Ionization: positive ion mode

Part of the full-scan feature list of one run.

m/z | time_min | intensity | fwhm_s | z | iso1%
601.503 | 17.17 | 2.0e2 | 2 | - | -
481.428 | 17.17 | 1.8e2 | 20 | - | -
438.376 | 17.17 | 1.6e2 | 12 | - | -
538.508 | 17.17 | 2.4e2 | 7 | - | -
628.526 | 17.17 | 1.8e2 | 33 | - | -
481.422 | 17.17 | 1.7e2 | 5 | - | -
440.353 | 17.18 | 2.7e2 | 14 | - | -
441.357 | 17.18 | 1.9e2 | 13 | - | -
556.450 | 17.18 | 1.9e2 | 24 | - | -
494.439 | 17.18 | 1.8e2 | 18 | - | -
552.518 | 17.19 | 2.8e2 | 12 | - | -
592.554 | 17.19 | 2.6e2 | 30 | - | -
610.568 | 17.19 | 2.2e2 | 6 | - | -
571.465 | 17.20 | 2.4e2 | 30 | - | -
468.397 | 17.20 | 2.1e2 | 14 | - | -
599.496 | 17.20 | 1.7e2 | 4 | - | -
484.378 | 17.21 | 3.0e2 | 98 | - | -
566.544 | 17.21 | 2.2e2 | 7 | - | -
560.485 | 17.21 | 1.9e2 | 22 | - | -
586.483 | 17.22 | 2.2e2 | 26 | - | -
622.583 | 17.22 | 2.2e2 | 5 | - | -
656.553 | 17.22 | 1.9e2 | 20 | - | -
572.453 | 17.22 | 2.7e2 | 29 | - | -
524.483 | 17.22 | 2.4e2 | 5 | - | -
517.427 | 17.22 | 2.2e2 | 50 | - | -
496.445 | 17.22 | 2.0e2 | 11 | - | -
522.479 | 17.22 | 2.0e2 | 37 | - | -
561.480 | 17.22 | 1.9e2 | 5 | - | -
509.464 | 17.22 | 1.8e2 | 24 | - | -
393.310 | 17.22 | 1.8e2 | 39 | - | -
611.538 | 17.22 | 1.7e2 | 4 | - | -
499.393 | 17.22 | 1.6e2 | 38 | - | -
550.508 | 17.23 | 2.5e2 | 36 | - | -
529.424 | 17.23 | 2.5e2 | 7 | - | -
580.563 | 17.23 | 2.3e2 | 5 | - | -
543.444 | 17.23 | 1.9e2 | 12 | - | -
473.363 | 17.23 | 1.7e2 | 9 | - | -
508.461 | 17.24 | 1.8e2 | 31 | - | -
602.527 | 17.24 | 1.7e2 | 6 | - | -
506.443 | 17.24 | 1.6e2 | 27 | - | -
587.500 | 17.24 | 1.6e2 | 3 | - | -
604.557 | 17.25 | 2.0e2 | 4 | - | -
477.403 | 17.25 | 1.9e2 | 37 | - | -
589.499 | 17.25 | 1.9e2 | 7 | - | -
559.466 | 17.25 | 1.8e2 | 20 | - | -
396.329 | 17.25 | 1.8e2 | 103 | - | -
603.522 | 17.25 | 1.8e2 | 9 | - | -
638.586 | 17.25 | 1.6e2 | 10 | - | -
440.356 | 17.26 | 2.8e2 | 12 | - | -
526.422 | 17.26 | 1.8e2 | 7 | - | -
487.377 | 17.27 | 1.9e2 | 25 | - | -
512.405 | 17.27 | 1.7e2 | 47 | - | -
482.415 | 17.28 | 2.4e2 | 42 | - | -
495.441 | 17.28 | 2.1e2 | 19 | - | -
612.530 | 17.28 | 1.7e2 | 4 | - | -
569.462 | 17.28 | 1.7e2 | 19 | - | -
633.558 | 17.28 | 1.7e2 | 11 | - | -
620.575 | 17.29 | 2.5e2 | 6 | - | -
517.422 | 17.29 | 2.1e2 | 6 | - | -
591.520 | 17.29 | 1.9e2 | 7 | - | -
545.455 | 17.29 | 1.9e2 | 4 | - | -
614.502 | 17.30 | 2.5e2 | 6 | - | -
505.431 | 17.30 | 2.2e2 | 26 | - | -
590.530 | 17.30 | 2.1e2 | 4 | - | -
618.575 | 17.30 | 1.8e2 | 4 | - | -
646.587 | 17.30 | 1.8e2 | 6 | - | -
601.505 | 17.30 | 1.7e2 | 4 | - | -
577.519 | 17.30 | 1.7e2 | 3 | - | -
419.319 | 17.31 | 2.2e2 | 6 | - | -
566.541 | 17.31 | 2.1e2 | 7 | - | -
540.527 | 17.31 | 1.7e2 | 6 | - | -
510.480 | 17.31 | 1.6e2 | 7 | - | -
484.381 | 17.32 | 2.9e2 | 34 | - | -
604.550 | 17.32 | 2.1e2 | 3 | - | -
622.592 | 17.32 | 2.0e2 | 6 | - | -
634.604 | 17.32 | 1.7e2 | 6 | - | -
509.467 | 17.33 | 1.6e2 | 4 | - | -
606.563 | 17.34 | 2.4e2 | 7 | - | -
663.453 | 17.35 | 2.7e2 | 6 | - | -
618.556 | 17.35 | 2.3e2 | 11 | - | -
576.529 | 17.35 | 1.8e2 | 4 | - | -
559.467 | 17.35 | 1.7e2 | 5 | - | -
574.499 | 17.35 | 1.7e2 | 4 | - | -
764.528 | 17.36 | 4.6e2 | 7 | - | -
763.511 | 17.36 | 3.8e2 | 8 | - | -
750.516 | 17.36 | 3.3e2 | 4 | 1 | 66
694.492 | 17.36 | 2.4e2 | 6 | - | -
765.544 | 17.36 | 2.4e2 | 8 | - | -
632.588 | 17.36 | 1.8e2 | 6 | - | -
708.508 | 17.37 | 2.2e2 | 8 | - | -
608.588 | 17.37 | 2.2e2 | 12 | - | -
503.417 | 17.37 | 1.9e2 | 4 | - | -
603.513 | 17.38 | 1.9e2 | 4 | - | -
534.476 | 17.38 | 1.8e2 | 16 | - | -
588.520 | 17.38 | 1.7e2 | 9 | - | -
503.410 | 17.40 | 2.1e2 | 4 | - | -
632.569 | 17.40 | 2.0e2 | 6 | - | -
583.480 | 17.40 | 1.7e2 | 10 | - | -
473.366 | 17.40 | 1.7e2 | 17 | - | -
599.501 | 17.40 | 1.6e2 | 13 | - | -
658.535 | 17.41 | 2.2e2 | 3 | 1 | 68
577.507 | 17.41 | 1.8e2 | 6 | - | -
562.505 | 17.42 | 2.4e2 | 24 | - | -
469.397 | 17.42 | 1.9e2 | 4 | - | -
560.493 | 17.42 | 1.7e2 | 10 | - | -
527.417 | 17.42 | 1.6e2 | 5 | - | -
579.508 | 17.43 | 2.3e2 | 3 | - | -
454.377 | 17.43 | 2.2e2 | 18 | - | -
491.412 | 17.43 | 1.9e2 | 9 | - | -
485.379 | 17.43 | 1.9e2 | 27 | - | -
635.569 | 17.43 | 1.7e2 | 9 | - | -
583.474 | 17.43 | 1.6e2 | 8 | - | -
578.539 | 17.44 | 2.3e2 | 26 | - | -
576.524 | 17.44 | 2.2e2 | 7 | - | -
548.492 | 17.44 | 2.0e2 | 6 | - | -
538.513 | 17.44 | 2.0e2 | 12 | - | -
526.424 | 17.44 | 1.7e2 | 15 | - | -
672.571 | 17.44 | 1.6e2 | 3 | - | -
614.500 | 17.44 | 2.3e2 | 17 | - | -
608.578 | 17.44 | 2.3e2 | 4 | - | -
585.486 | 17.44 | 1.9e2 | 32 | - | -
587.490 | 17.44 | 1.9e2 | 14 | - | -
520.462 | 17.44 | 1.8e2 | 7 | - | -
700.579 | 17.44 | 1.7e2 | 10 | - | -
506.440 | 17.44 | 1.7e2 | 26 | - | -
546.479 | 17.44 | 1.6e2 | 5 | - | -
552.524 | 17.45 | 2.2e2 | 7 | 1 | 56
644.554 | 17.45 | 1.9e2 | 5 | - | -
547.472 | 17.45 | 1.8e2 | 9 | - | -
531.432 | 17.46 | 2.2e2 | 3 | - | -
816.630 | 17.46 | 2.0e2 | 5 | 1 | 55
552.532 | 17.46 | 1.9e2 | 7 | - | -
440.356 | 17.47 | 2.8e2 | 20 | - | -
576.516 | 17.47 | 2.1e2 | 3 | - | -
623.553 | 17.47 | 2.0e2 | 10 | - | -
622.601 | 17.48 | 1.7e2 | 8 | - | -
772.604 | 17.49 | 2.6e2 | 6 | 1 | 51
606.563 | 17.49 | 2.5e2 | 9 | - | -
551.501 | 17.49 | 2.1e2 | 6 | - | -
617.510 | 17.49 | 2.0e2 | 10 | - | -
603.518 | 17.49 | 1.7e2 | 4 | - | -
501.402 | 17.49 | 1.6e2 | 13 | - | -
594.562 | 17.50 | 2.8e2 | 11 | - | -
566.537 | 17.50 | 2.4e2 | 7 | - | -
620.582 | 17.50 | 2.2e2 | 12 | - | -
758.215 | 17.50 | 1.8e2 | 14 | - | -
658.512 | 17.50 | 1.7e2 | 4 | - | -
699.584 | 17.50 | 1.7e2 | 17 | - | -
650.604 | 17.50 | 1.6e2 | 8 | - | -
728.585 | 17.50 | 2.8e2 | 7 | 1 | 54
548.484 | 17.50 | 1.9e2 | 6 | - | -
656.544 | 17.50 | 1.6e2 | 5 | - | -
564.521 | 17.51 | 2.4e2 | 24 | - | -
503.417 | 17.51 | 1.9e2 | 8 | - | -
622.590 | 17.52 | 2.2e2 | 3 | - | -
517.429 | 17.52 | 2.1e2 | 16 | - | -
593.529 | 17.52 | 2.0e2 | 6 | - | -
687.191 | 17.52 | 1.7e2 | 8 | 1 | 48
686.584 | 17.52 | 1.7e2 | 7 | - | -
589.512 | 17.53 | 1.7e2 | 6 | - | -
698.592 | 17.53 | 1.7e2 | 25 | - | -
684.562 | 17.54 | 3.1e2 | 7 | - | -
640.530 | 17.54 | 2.7e2 | 5 | - | -
590.535 | 17.54 | 2.5e2 | 21 | - | -
531.441 | 17.54 | 2.2e2 | 5 | - | -
698.209 | 17.54 | 1.9e2 | 8 | 1 | 67
685.556 | 17.54 | 1.9e2 | 7 | - | -
533.463 | 17.54 | 1.9e2 | 13 | - | -
495.438 | 17.54 | 1.6e2 | 4 | - | -
532.455 | 17.54 | 1.6e2 | 9 | - | -
684.196 | 17.55 | 6.6e2 | 9 | 1 | 67
640.537 | 17.55 | 3.1e2 | 7 | 1 | 60
606.553 | 17.55 | 2.6e2 | 5 | - | -
454.384 | 17.55 | 2.1e2 | 6 | - | -
644.546 | 17.55 | 2.0e2 | 4 | - | -
645.529 | 17.55 | 2.0e2 | 3 | - | -
463.387 | 17.56 | 1.9e2 | 64 | - | -
632.566 | 17.57 | 1.9e2 | 3 | - | -
496.446 | 17.57 | 1.9e2 | 6 | - | -
533.459 | 17.57 | 1.8e2 | 4 | - | -
468.394 | 17.57 | 1.7e2 | 7 | - | -
602.517 | 17.58 | 2.1e2 | 4 | - | -
102.126 | 17.58 | 1.9e2 | 98 | - | -
509.459 | 17.58 | 1.9e2 | 23 | - | -
596.512 | 17.59 | 2.8e2 | 6 | - | -
557.453 | 17.60 | 2.7e2 | 50 | - | -
508.454 | 17.60 | 2.2e2 | 17 | - | -
507.446 | 17.60 | 2.1e2 | 13 | - | -
565.500 | 17.60 | 1.9e2 | 3 | - | -
144.977 | 17.61 | 5.5e2 | 14 | - | -
146.978 | 17.61 | 3.4e2 | 14 | - | -
513.408 | 17.61 | 2.5e2 | 23 | 1 | 45
553.487 | 17.61 | 2.3e2 | 3 | - | -
357.256 | 17.61 | 1.7e2 | 32 | - | -
522.477 | 17.61 | 2.4e2 | 28 | - | -
445.314 | 17.61 | 2.1e2 | 4 | - | -
646.574 | 17.61 | 2.0e2 | 7 | - | -
459.346 | 17.61 | 1.6e2 | 24 | - | -
401.281 | 17.62 | 2.1e2 | 115 | - | -
618.560 | 17.62 | 2.1e2 | 6 | - | -
700.593 | 17.62 | 1.8e2 | 12 | - | -
604.548 | 17.63 | 2.3e2 | 17 | - | -
700.575 | 17.63 | 1.9e2 | 8 | - | -
445.320 | 17.64 | 2.2e2 | 108 | - | -
546.470 | 17.65 | 1.7e2 | 4 | - | -
644.556 | 17.66 | 1.8e2 | 6 | - | -
575.501 | 17.66 | 1.7e2 | 2 | - | -
614.504 | 17.66 | 2.3e2 | 10 | - | -
586.484 | 17.66 | 2.1e2 | 9 | - | -
473.364 | 17.66 | 1.8e2 | 3 | - | -
588.513 | 17.66 | 1.7e2 | 12 | - | -
776.224 | 17.67 | 2.4e2 | 4 | 1 | 66
592.552 | 17.67 | 2.3e2 | 6 | - | -
576.519 | 17.67 | 2.1e2 | 11 | - | -
503.413 | 17.68 | 2.3e2 | 16 | - | -
496.443 | 17.68 | 1.9e2 | 5 | - | -
552.517 | 17.69 | 2.6e2 | 8 | - | -
608.577 | 17.69 | 2.4e2 | 4 | - | -
606.569 | 17.69 | 2.2e2 | 10 | - | -
534.477 | 17.69 | 2.1e2 | 11 | - | -
498.394 | 17.69 | 1.9e2 | 9 | - | -
541.437 | 17.69 | 1.7e2 | 10 | - | -
491.418 | 17.70 | 2.2e2 | 33 | - | -
600.499 | 17.70 | 1.9e2 | 10 | - | -
547.478 | 17.70 | 1.9e2 | 9 | - | -
494.443 | 17.70 | 1.7e2 | 17 | - | -
501.398 | 17.70 | 1.6e2 | 3 | - | -
537.495 | 17.71 | 2.1e2 | 7 | - | -
564.530 | 17.71 | 1.9e2 | 4 | - | -
542.430 | 17.71 | 1.8e2 | 25 | - | -
526.420 | 17.71 | 1.8e2 | 4 | - | -
700.576 | 17.71 | 1.8e2 | 4 | - | -
517.425 | 17.72 | 2.4e2 | 6 | - | -
545.460 | 17.72 | 2.2e2 | 29 | - | -
548.494 | 17.72 | 2.1e2 | 14 | - | -
487.378 | 17.72 | 2.0e2 | 15 | - | -
594.584 | 17.72 | 1.9e2 | 8 | - | -
481.429 | 17.72 | 1.8e2 | 20 | - | -
556.445 | 17.72 | 1.8e2 | 11 | - | -
501.403 | 17.72 | 1.7e2 | 14 | - | -
569.466 | 17.72 | 1.6e2 | 8 | - | -
531.436 | 17.72 | 2.7e2 | 6 | - | -
454.373 | 17.72 | 2.5e2 | 8 | - | -
523.477 | 17.72 | 2.4e2 | 70 | - | -
521.461 | 17.72 | 2.3e2 | 30 | - | -
536.494 | 17.72 | 2.2e2 | 75 | - | -
475.387 | 17.72 | 2.2e2 | 64 | - | -
570.461 | 17.72 | 2.2e2 | 5 | - | -
419.325 | 17.72 | 2.1e2 | 27 | - | -
571.464 | 17.72 | 2.1e2 | 5 | - | -
559.474 | 17.72 | 2.1e2 | 32 | - | -
615.506 | 17.72 | 2.1e2 | 35 | - | -
561.490 | 17.72 | 1.9e2 | 25 | - | -
634.603 | 17.72 | 1.9e2 | 9 | - | -
510.475 | 17.72 | 1.9e2 | 13 | - | -
485.376 | 17.72 | 1.8e2 | 15 | - | -
527.426 | 17.72 | 1.8e2 | 9 | - | -
473.367 | 17.72 | 1.7e2 | 7 | - | -
421.342 | 17.73 | 1.8e2 | 18 | - | -
447.354 | 17.73 | 1.7e2 | 35 | - | -
440.353 | 17.74 | 2.4e2 | 4 | - | -
572.457 | 17.74 | 2.3e2 | 13 | - | -
563.499 | 17.74 | 2.2e2 | 4 | - | -
606.577 | 17.74 | 2.1e2 | 4 | - | -
620.595 | 17.74 | 1.9e2 | 5 | - | -
520.456 | 17.74 | 1.9e2 | 21 | - | -
575.499 | 17.74 | 1.9e2 | 5 | - | -
467.413 | 17.74 | 1.7e2 | 38 | - | -
632.586 | 17.74 | 1.7e2 | 8 | - | -
585.480 | 17.75 | 2.3e2 | 11 | - | -
605.530 | 17.75 | 2.2e2 | 4 | - | -
524.489 | 17.75 | 2.1e2 | 14 | - | -
526.424 | 17.75 | 1.8e2 | 4 | - | -
587.504 | 17.75 | 1.6e2 | 4 | - | -
518.439 | 17.75 | 1.6e2 | 35 | - | -
528.409 | 17.76 | 2.5e2 | 7 | - | -
505.431 | 17.76 | 2.4e2 | 26 | - | -
535.481 | 17.76 | 2.2e2 | 8 | - | -
463.389 | 17.76 | 2.1e2 | 9 | - | -
601.502 | 17.76 | 2.1e2 | 7 | - | -
549.492 | 17.76 | 2.0e2 | 27 | - | -
577.513 | 17.76 | 2.0e2 | 5 | - | -
515.418 | 17.76 | 2.0e2 | 18 | - | -
407.327 | 17.76 | 1.9e2 | 47 | - | -
551.510 | 17.76 | 1.8e2 | 8 | - | -
431.325 | 17.76 | 1.6e2 | 22 | - | -
489.399 | 17.77 | 2.3e2 | 11 | - | -
543.443 | 17.77 | 2.2e2 | 11 | - | -
547.474 | 17.77 | 2.2e2 | 3 | - | -
479.416 | 17.77 | 2.2e2 | 77 | - | -
509.458 | 17.77 | 2.1e2 | 7 | - | -
590.543 | 17.77 | 2.0e2 | 3 | - | -
461.371 | 17.77 | 1.8e2 | 92 | - | -
618.573 | 17.77 | 1.8e2 | 3 | - | -
582.573 | 17.77 | 1.7e2 | 4 | - | -
628.528 | 17.77 | 1.7e2 | 15 | - | -
565.524 | 17.77 | 1.6e2 | 4 | - | -
529.425 | 17.77 | 2.6e2 | 23 | - | -
493.431 | 17.77 | 2.4e2 | 81 | - | -
538.509 | 17.77 | 2.2e2 | 9 | - | -
410.344 | 17.77 | 2.2e2 | 73 | - | -
477.403 | 17.77 | 2.1e2 | 16 | - | -
602.538 | 17.77 | 1.7e2 | 4 | - | -
507.443 | 17.78 | 2.6e2 | 4 | - | -
531.441 | 17.78 | 2.5e2 | 3 | - | -
533.461 | 17.78 | 2.4e2 | 11 | - | -
592.556 | 17.78 | 2.1e2 | 5 | - | -
465.402 | 17.78 | 2.0e2 | 5 | - | -
522.479 | 17.78 | 2.0e2 | 2 | - | -
495.446 | 17.78 | 1.9e2 | 12 | - | -
658.513 | 17.78 | 1.8e2 | 8 | - | -
451.389 | 17.78 | 1.7e2 | 11 | - | -
548.500 | 17.78 | 1.7e2 | 4 | - | -
486.814 | 17.79 | 8.9e2 | 5 | 1 | 38
527.841 | 17.79 | 5.7e2 | 5 | 1 | 38
445.788 | 17.79 | 2.4e2 | 6 | - | -
433.339 | 17.79 | 1.7e2 | 24 | - | -
467.793 | 17.81 | 6.5e2 | 2 | - | -
336.865 | 17.82 | 8.4e2 | 2 | - | -
102.506 | 17.82 | 7.8e2 | 2 | - | -
490.809 | 17.82 | 5.9e2 | 2 | - | -
105.961 | 17.82 | 5.7e2 | 2 | - | -
192.974 | 17.82 | 5.3e2 | 2 | - | -
103.506 | 17.82 | 5.1e2 | 2 | - | -
123.954 | 17.82 | 4.7e2 | 2 | - | -
310.874 | 17.82 | 4.6e2 | 2 | - | -
104.506 | 17.82 | 3.7e2 | 2 | - | -
107.961 | 17.82 | 3.6e2 | 2 | - | -
194.975 | 17.82 | 3.6e2 | 2 | - | -
171.984 | 17.82 | 3.4e2 | 2 | - | -
150.959 | 17.82 | 1.7e2 | 2 | - | -
293.843 | 17.83 | 6.4e2 | 4 | - | -
184.945 | 17.83 | 5.5e2 | 3 | - | -
145.920 | 17.83 | 2.6e2 | 3 | - | -
141.919 | 17.83 | 5.9e2 | 3 | - | -
223.986 | 17.83 | 2.0e2 | 4 | - | -
183.954 | 17.83 | 1.8e2 | 3 | - | -
182.950 | 17.84 | 5.0e2 | 5 | - | -
180.949 | 17.84 | 4.0e2 | 4 | - | -
172.953 | 17.85 | 6.5e2 | 3 | - | -
131.928 | 17.85 | 3.9e2 | 4 | - | -
144.981 | 17.85 | 3.0e2 | 3 | - | -
133.927 | 17.85 | 1.9e2 | 3 | - | -
153.950 | 17.89 | 2.1e2 | 11 | - | -
285.852 | 17.89 | 1.8e2 | 10 | - | -
110.016 | 17.90 | 4.0e2 | 14 | - | -
151.949 | 17.90 | 2.9e2 | 10 | - | -
149.951 | 17.91 | 4.7e2 | 12 | - | -
158.958 | 17.92 | 6.9e2 | 19 | - | -
111.975 | 17.93 | 2.0e2 | 19 | - | -
128.950 | 17.94 | 2.8e2 | 18 | - | -
182.980 | 17.94 | 4.9e2 | 12 | - | -
154.987 | 17.94 | 4.0e2 | 17 | - | -
130.964 | 17.94 | 3.5e2 | 18 | - | -
295.878 | 17.94 | 2.3e2 | 10 | - | -
159.967 | 17.95 | 1.6e2 | 17 | - | -
113.958 | 18.02 | 8.3e2 | 29 | - | -
258.879 | 18.02 | 3.2e2 | 19 | - | -
141.952 | 18.05 | 8.7e2 | 34 | - | -
246.859 | 18.09 | 2.4e2 | 18 | - | -
